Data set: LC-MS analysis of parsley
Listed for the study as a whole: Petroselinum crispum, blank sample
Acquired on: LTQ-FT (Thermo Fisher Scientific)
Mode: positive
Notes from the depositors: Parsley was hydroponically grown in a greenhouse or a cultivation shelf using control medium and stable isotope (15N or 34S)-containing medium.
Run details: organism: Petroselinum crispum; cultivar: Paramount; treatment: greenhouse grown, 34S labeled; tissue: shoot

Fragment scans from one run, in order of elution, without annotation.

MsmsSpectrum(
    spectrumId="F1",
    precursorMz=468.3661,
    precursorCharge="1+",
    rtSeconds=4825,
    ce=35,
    moz=[171.193, 187.221, 195.986, 201.142, 234.262, 235.250, 259.173, 317.738, 346.321, 347.389, 352.838, 371.409, 385.250, 402.669, 409.438, 413.204, 422.701, 424.503, 449.119, 450.019],
    i=[345, 382, 580, 345, 10000, 8486, 346, 345, 750, 689, 416, 667, 789, 1083, 430, 510, 322, 416, 711, 1016]
)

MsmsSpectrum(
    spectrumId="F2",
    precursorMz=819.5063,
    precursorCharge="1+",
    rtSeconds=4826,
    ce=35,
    moz=[313.273, 331.268, 353.221, 356.888, 453.373, 466.867, 489.203, 509.426, 539.419, 540.647, 541.333, 558.433, 562.333, 563.377, 573.438, 581.242, 591.258, 592.758, 593.823, 611.503, 615.694, 747.324, 759.590, 765.407, 783.391, 801.349],
    i=[2742, 443, 668, 393, 635, 425, 725, 690, 432, 641, 3267, 331, 435, 2017, 2998, 392, 10000, 581, 463, 342, 479, 1821, 348, 470, 1537, 5151]
)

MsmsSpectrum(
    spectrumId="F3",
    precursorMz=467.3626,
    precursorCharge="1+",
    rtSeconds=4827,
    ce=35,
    moz=[234.138, 235.136, 285.204, 297.255, 339.276, 351.397, 383.166, 408.198, 415.349, 418.827, 419.974, 423.048, 433.319, 450.254, 451.066],
    i=[9507, 10000, 315, 328, 686, 704, 612, 632, 760, 412, 453, 315, 334, 2808, 785]
)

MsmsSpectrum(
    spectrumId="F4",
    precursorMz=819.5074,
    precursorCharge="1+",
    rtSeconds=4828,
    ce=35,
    moz=[299.213, 313.240, 335.314, 541.356, 563.234, 573.565, 591.320, 593.266, 615.459, 657.364, 747.479, 765.334, 783.218, 801.383],
    i=[311, 2817, 1417, 1682, 1588, 2559, 10000, 393, 545, 364, 998, 802, 933, 4216]
)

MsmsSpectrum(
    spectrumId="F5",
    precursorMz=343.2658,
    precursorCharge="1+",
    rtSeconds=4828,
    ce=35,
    moz=[307.288, 325.196],
    i=[337, 10000]
)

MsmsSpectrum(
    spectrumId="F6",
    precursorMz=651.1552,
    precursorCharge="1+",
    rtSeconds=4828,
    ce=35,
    moz=[271.090, 433.103, 519.150, 565.076],
    i=[10000, 480, 5557, 517]
)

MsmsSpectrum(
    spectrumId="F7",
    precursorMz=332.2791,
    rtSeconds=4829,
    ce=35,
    moz=[109.150, 115.049, 124.971, 135.165, 147.127, 149.009, 190.008, 191.099, 255.976, 257.186, 258.977, 270.319, 272.291, 279.224, 286.008, 287.875, 289.090, 290.191, 295.976, 297.276, 312.240, 314.385, 317.232, 317.973],
    i=[450, 369, 1058, 470, 308, 391, 1664, 7861, 761, 313, 379, 807, 539, 657, 364, 891, 628, 542, 557, 4736, 387, 10000, 585, 1095]
)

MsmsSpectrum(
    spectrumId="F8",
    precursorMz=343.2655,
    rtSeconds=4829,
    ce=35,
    moz=[314.375, 315.368, 325.238],
    i=[1104, 320, 10000]
)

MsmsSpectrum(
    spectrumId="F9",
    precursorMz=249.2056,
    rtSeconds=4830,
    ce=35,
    moz=[95.083, 109.059, 114.976, 116.852, 121.148, 124.966, 139.042, 165.092, 173.086, 175.023, 187.980, 188.866, 190.834, 193.086, 200.906, 203.259, 205.109, 207.154, 220.010, 221.203, 221.976, 228.215, 231.133, 232.824, 234.032, 240.145, 241.209],
    i=[484, 1183, 1727, 706, 651, 538, 930, 1042, 10000, 2163, 707, 2023, 1484, 2307, 540, 1016, 930, 2383, 652, 2250, 762, 3269, 7529, 651, 1133, 1140, 848]
)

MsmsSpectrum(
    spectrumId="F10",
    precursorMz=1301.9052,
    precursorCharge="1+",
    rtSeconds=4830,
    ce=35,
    moz=[502.352, 520.376, 534.151, 782.357, 796.532, 965.387],
    i=[1060, 2512, 348, 10000, 694, 671]
)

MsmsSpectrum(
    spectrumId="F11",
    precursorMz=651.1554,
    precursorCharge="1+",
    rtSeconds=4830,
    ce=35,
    moz=[271.009, 433.083, 519.112, 565.100],
    i=[10000, 387, 6626, 582]
)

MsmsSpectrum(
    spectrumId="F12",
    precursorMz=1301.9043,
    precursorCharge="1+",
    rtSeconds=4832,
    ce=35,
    moz=[502.428, 520.259, 703.567, 781.826, 782.492, 796.396, 965.368, 1242.771],
    i=[1678, 2252, 346, 751, 10000, 955, 2225, 948]
)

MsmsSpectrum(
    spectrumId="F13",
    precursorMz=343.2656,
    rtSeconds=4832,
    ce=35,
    moz=[307.251, 314.384, 315.371, 325.286],
    i=[304, 747, 435, 10000]
)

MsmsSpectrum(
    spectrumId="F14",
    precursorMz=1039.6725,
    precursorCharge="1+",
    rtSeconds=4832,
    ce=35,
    moz=[502.434, 520.326, 534.332, 703.422, 980.412],
    i=[3809, 10000, 863, 1294, 422]
)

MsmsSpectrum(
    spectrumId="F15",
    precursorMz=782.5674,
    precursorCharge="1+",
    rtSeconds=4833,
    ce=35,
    moz=[306.367, 368.387, 380.990, 412.155, 445.284, 470.293, 502.474, 503.502, 504.565, 520.274, 521.404, 522.393, 526.119, 604.625, 643.904, 652.110, 711.644, 722.284, 748.668, 766.534],
    i=[1155, 1102, 533, 961, 579, 416, 10000, 4451, 8735, 2793, 9077, 1488, 1780, 1481, 787, 1208, 1757, 611, 2544, 1156]
)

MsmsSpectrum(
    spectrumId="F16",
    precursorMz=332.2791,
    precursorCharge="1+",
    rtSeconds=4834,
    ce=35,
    moz=[101.905, 106.037, 135.047, 170.034, 176.878, 184.063, 185.142, 191.155, 224.220, 240.928, 253.026, 254.120, 255.098, 262.267, 271.970, 276.220, 286.266, 286.916, 287.806, 289.343, 297.197, 313.383, 314.323, 315.179],
    i=[340, 819, 363, 783, 439, 346, 324, 3481, 508, 474, 508, 406, 473, 346, 536, 607, 1112, 424, 667, 948, 2766, 10000, 7510, 1307]
)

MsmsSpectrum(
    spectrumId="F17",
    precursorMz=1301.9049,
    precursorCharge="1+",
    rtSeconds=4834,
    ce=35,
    moz=[502.414, 520.245, 521.374, 782.467, 783.522, 796.660, 965.373],
    i=[738, 1951, 637, 10000, 2510, 724, 986]
)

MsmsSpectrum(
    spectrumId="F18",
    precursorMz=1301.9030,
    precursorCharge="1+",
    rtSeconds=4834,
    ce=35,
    moz=[502.471, 520.304, 534.470, 703.196, 782.411, 796.604, 965.388, 1242.567],
    i=[1730, 4277, 337, 312, 10000, 767, 1931, 693]
)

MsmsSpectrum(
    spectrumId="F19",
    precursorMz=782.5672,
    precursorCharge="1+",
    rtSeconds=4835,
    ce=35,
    moz=[299.153, 334.233, 337.026, 352.805, 502.500, 503.357, 504.292, 504.905, 520.713, 521.522, 522.342, 600.503, 601.604, 642.553, 643.417, 651.921, 761.809, 765.934],
    i=[660, 887, 1040, 1011, 7930, 10000, 6729, 1321, 2455, 2976, 7319, 2527, 3484, 1947, 2759, 1020, 1702, 1471]
)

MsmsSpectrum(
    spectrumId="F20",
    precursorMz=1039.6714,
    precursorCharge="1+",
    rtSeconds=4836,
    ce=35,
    moz=[502.383, 520.268, 534.172, 703.084],
    i=[4641, 10000, 728, 921]
)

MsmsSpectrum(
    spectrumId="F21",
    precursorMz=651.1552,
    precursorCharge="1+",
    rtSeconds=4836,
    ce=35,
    moz=[271.035, 433.126, 475.040, 519.093, 565.044],
    i=[10000, 461, 322, 6211, 718]
)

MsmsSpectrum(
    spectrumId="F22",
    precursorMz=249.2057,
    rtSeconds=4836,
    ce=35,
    moz=[113.029, 114.901, 118.859, 137.007, 148.127, 153.053, 171.115, 172.954, 175.932, 188.955, 190.188, 191.065, 203.041, 205.206, 206.117, 208.011, 221.035, 222.271, 231.187, 234.077, 241.185],
    i=[748, 3367, 415, 748, 930, 1798, 637, 9204, 368, 1287, 653, 2308, 963, 634, 367, 1169, 2446, 1320, 10000, 4473, 510]
)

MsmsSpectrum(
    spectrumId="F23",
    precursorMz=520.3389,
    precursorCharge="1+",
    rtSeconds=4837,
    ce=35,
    moz=[184.051, 502.375],
    i=[10000, 6748]
)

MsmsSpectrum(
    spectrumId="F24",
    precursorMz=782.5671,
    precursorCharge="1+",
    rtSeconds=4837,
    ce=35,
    moz=[265.785, 295.095, 387.330, 395.188, 404.093, 448.424, 486.405, 502.320, 503.422, 504.427, 520.052, 520.719, 521.341, 522.305, 526.563, 578.789, 601.352, 622.129, 626.464, 643.179, 650.179, 673.357, 695.978, 724.286, 748.921, 754.328],
    i=[519, 616, 1851, 423, 569, 718, 665, 2646, 10000, 5845, 750, 3076, 3232, 3315, 710, 906, 1979, 1279, 905, 1179, 569, 2147, 1566, 472, 617, 1628]
)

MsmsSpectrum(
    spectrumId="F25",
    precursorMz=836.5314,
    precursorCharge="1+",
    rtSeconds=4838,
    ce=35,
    moz=[260.988, 313.352, 317.347, 335.356, 337.265, 425.196, 467.233, 507.197, 539.387, 541.231, 555.207, 563.257, 573.523, 575.506, 591.337, 615.471, 747.699, 765.241, 783.596, 801.431, 818.776, 819.407],
    i=[612, 4785, 705, 3989, 835, 423, 640, 329, 1604, 2766, 432, 2212, 6050, 1141, 7524, 469, 453, 386, 790, 3096, 2068, 10000]
)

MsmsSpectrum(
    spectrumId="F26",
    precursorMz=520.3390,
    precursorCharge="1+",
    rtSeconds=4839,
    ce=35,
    moz=[184.027, 502.399],
    i=[10000, 6108]
)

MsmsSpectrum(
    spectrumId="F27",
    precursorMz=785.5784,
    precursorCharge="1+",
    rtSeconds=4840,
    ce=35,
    moz=[337.249, 339.200, 369.414, 371.274, 433.230, 444.216, 453.357, 455.087, 476.403, 478.513, 504.189, 522.439, 555.513, 579.135, 599.267, 600.712, 602.487, 603.551, 613.298, 630.412, 639.395, 641.847, 644.248, 696.273, 722.428, 767.086],
    i=[2415, 4309, 3430, 3484, 3484, 2644, 2445, 3821, 3899, 3210, 4255, 6323, 2661, 6401, 3408, 2394, 9336, 5132, 5879, 6240, 7759, 3696, 2654, 3069, 3279, 10000]
)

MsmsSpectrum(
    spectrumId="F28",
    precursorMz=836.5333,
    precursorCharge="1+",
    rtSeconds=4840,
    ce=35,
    moz=[313.276, 335.417, 452.754, 467.016, 489.324, 509.258, 539.203, 541.314, 563.326, 573.455, 591.257, 592.336, 593.516, 747.436, 765.513, 783.541, 801.039, 801.654, 819.142],
    i=[4885, 2822, 302, 572, 876, 396, 569, 2600, 3364, 4910, 5732, 365, 364, 466, 610, 1320, 715, 2759, 10000]
)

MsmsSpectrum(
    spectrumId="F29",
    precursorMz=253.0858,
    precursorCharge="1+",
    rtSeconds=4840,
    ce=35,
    moz=[103.019, 129.045, 150.955, 169.171, 197.210, 225.170, 235.027, 238.165],
    i=[303, 1096, 10000, 336, 946, 1617, 1071, 1895]
)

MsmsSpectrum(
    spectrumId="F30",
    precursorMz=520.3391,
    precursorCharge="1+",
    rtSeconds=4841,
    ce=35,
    moz=[183.987, 502.364],
    i=[10000, 6187]
)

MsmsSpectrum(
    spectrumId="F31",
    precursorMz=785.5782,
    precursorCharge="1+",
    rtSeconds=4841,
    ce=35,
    moz=[256.159, 271.213, 295.213, 308.665, 319.343, 328.225, 338.313, 371.814, 379.157, 388.443, 391.005, 420.207, 451.144, 489.529, 503.472, 504.183, 505.453, 521.414, 525.323, 539.353, 570.156, 575.533, 600.512, 605.527, 623.669, 637.304, 655.280, 672.294, 697.508, 725.490, 739.841, 749.389, 767.541, 768.230],
    i=[5879, 1812, 8228, 3811, 2323, 1647, 2825, 1129, 2996, 1816, 2598, 4436, 3467, 2610, 1641, 10000, 3477, 6299, 1980, 2158, 2363, 3093, 3606, 1989, 2830, 1471, 2152, 4536, 4668, 2520, 1482, 1984, 2915, 3835]
)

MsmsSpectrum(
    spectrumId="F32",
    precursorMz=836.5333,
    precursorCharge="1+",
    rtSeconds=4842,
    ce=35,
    moz=[252.985, 261.312, 313.341, 317.141, 335.356, 353.237, 467.081, 517.049, 539.343, 541.316, 563.226, 573.463, 575.580, 590.777, 591.405, 608.109, 643.470, 747.280, 765.386, 783.562, 801.389, 819.215],
    i=[328, 876, 6646, 419, 2559, 420, 337, 464, 939, 2432, 2328, 7324, 793, 383, 5137, 863, 316, 520, 1309, 1151, 2668, 10000]
)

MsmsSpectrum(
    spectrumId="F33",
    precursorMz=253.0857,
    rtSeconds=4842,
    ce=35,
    moz=[128.983, 141.072, 150.994, 152.001, 167.022, 169.094, 178.933, 197.142, 225.208, 238.089],
    i=[776, 317, 10000, 392, 322, 396, 403, 529, 1448, 1846]
)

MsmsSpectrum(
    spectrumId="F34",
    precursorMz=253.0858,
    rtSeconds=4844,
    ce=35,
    moz=[128.978, 150.975, 167.048, 169.143, 197.214, 225.048, 235.107, 238.110],
    i=[724, 10000, 403, 407, 897, 1951, 781, 2183]
)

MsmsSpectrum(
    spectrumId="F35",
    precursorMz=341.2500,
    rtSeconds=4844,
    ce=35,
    moz=[121.072, 135.079, 149.044, 243.161, 247.287, 323.187],
    i=[403, 357, 430, 380, 455, 10000]
)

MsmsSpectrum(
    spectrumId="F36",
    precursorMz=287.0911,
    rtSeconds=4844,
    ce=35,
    moz=[201.001, 202.116, 203.030, 268.311],
    i=[405, 501, 10000, 464]
)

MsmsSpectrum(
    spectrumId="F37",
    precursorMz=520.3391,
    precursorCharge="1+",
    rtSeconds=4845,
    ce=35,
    moz=[184.007, 185.101, 503.325],
    i=[10000, 2357, 8159]
)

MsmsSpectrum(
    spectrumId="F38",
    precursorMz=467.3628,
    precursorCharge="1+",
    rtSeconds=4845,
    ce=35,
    moz=[215.181, 223.234, 234.251, 238.992, 242.267, 255.152, 267.224, 292.891, 295.210, 306.975, 309.041, 317.392, 333.254, 345.219, 348.967, 354.381, 365.081, 377.283, 378.990, 381.060, 383.162, 403.435, 407.236, 422.986, 431.393, 444.131, 449.223],
    i=[678, 537, 10000, 1026, 676, 641, 710, 1299, 1026, 618, 1115, 325, 886, 688, 1025, 871, 1364, 858, 398, 616, 580, 1362, 618, 645, 2151, 637, 2700]
)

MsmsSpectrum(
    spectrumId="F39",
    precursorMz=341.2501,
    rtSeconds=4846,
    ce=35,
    moz=[134.991, 149.065, 217.142, 247.280, 323.234],
    i=[336, 493, 311, 487, 10000]
)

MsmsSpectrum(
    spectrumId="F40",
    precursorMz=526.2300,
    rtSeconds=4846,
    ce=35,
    moz=[157.847, 221.036, 227.098, 231.209, 248.145, 264.020, 276.839, 316.154, 342.089, 352.321, 354.367, 373.448, 375.998, 382.393, 431.324, 450.223, 460.829, 470.805, 477.194, 480.828, 485.313, 489.412, 507.746, 508.352, 509.145, 510.293],
    i=[1740, 1390, 1880, 4961, 1449, 4204, 2502, 2500, 2341, 2854, 1550, 2024, 2815, 3452, 4014, 3442, 3997, 3601, 2025, 1552, 1875, 1766, 4683, 10000, 2024, 1259]
)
